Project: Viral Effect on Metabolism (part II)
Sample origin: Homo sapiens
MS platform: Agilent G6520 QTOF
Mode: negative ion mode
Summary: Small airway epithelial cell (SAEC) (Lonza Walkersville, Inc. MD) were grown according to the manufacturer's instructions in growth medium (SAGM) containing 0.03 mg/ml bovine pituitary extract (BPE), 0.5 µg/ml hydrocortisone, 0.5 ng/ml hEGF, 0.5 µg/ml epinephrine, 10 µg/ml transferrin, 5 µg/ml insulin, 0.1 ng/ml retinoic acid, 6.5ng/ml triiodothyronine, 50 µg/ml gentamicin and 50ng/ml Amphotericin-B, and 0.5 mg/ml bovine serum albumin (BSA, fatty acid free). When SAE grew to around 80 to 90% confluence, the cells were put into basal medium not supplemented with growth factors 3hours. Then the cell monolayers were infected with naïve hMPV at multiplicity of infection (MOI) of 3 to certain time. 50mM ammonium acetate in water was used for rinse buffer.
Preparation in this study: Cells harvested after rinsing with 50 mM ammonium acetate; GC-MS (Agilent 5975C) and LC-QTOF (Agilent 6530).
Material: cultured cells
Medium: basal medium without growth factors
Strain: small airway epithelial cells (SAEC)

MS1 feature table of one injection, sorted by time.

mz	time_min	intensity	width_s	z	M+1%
134.973	25.90	1.3e3	103	-	-
286.096	25.90	1.3e3	16	-	-
112.986	25.90	1.2e3	27	-	-
260.920	25.93	1.3e3	79	-	-
456.831	25.93	1.3e3	77	-	-
473.275	25.95	1.6e3	11	-	-
255.023	25.95	1.6e3	30	-	-
450.310	25.95	1.6e3	27	-	-
534.804	25.95	1.5e3	22	-	-
196.906	25.96	2.0e3	56	-	-
365.237	25.98	1.4e3	39	-	-
262.075	26.03	1.3e3	31	-	-
462.281	26.03	1.1e3	22	-	-
171.140	26.05	2.3e3	7	-	-
419.266	26.11	1.1e3	24	-	-
430.835	26.13	1.8e3	209	-	-
332.996	26.13	1.3e3	61	-	-
176.934	26.15	1.8e3	43	-	-
354.856	26.15	1.4e3	53	-	-
253.217	26.15	1.3e3	153	-	-
195.035	26.16	1.8e3	48	-	-
220.064	26.18	1.4e3	10	-	-
534.808	26.18	1.3e3	24	-	-
983.997	26.18	1.3e3	64	-	-
291.100	26.20	1.2e3	18	-	-
380.904	26.20	1.2e3	33	-	-
232.179	26.20	1.1e3	38	-	-
412.824	26.23	2.2e3	58	-	-
419.271	26.23	1.2e3	9	-	-
404.983	26.26	1.4e3	42	-	-
273.027	26.30	1.1e3	19	-	-
198.955	26.33	1.2e3	52	-	-
365.236	26.35	1.6e3	13	-	-
225.074	26.35	1.5e3	21	-	-
331.999	26.36	1.3e3	73	-	-
273.026	26.38	1.3e3	10	-	-
625.386	26.38	1.2e3	23	-	-
414.875	26.40	1.5e3	14	-	-
327.014	26.41	1.7e3	55	-	-
446.274	26.41	1.2e3	70	-	-
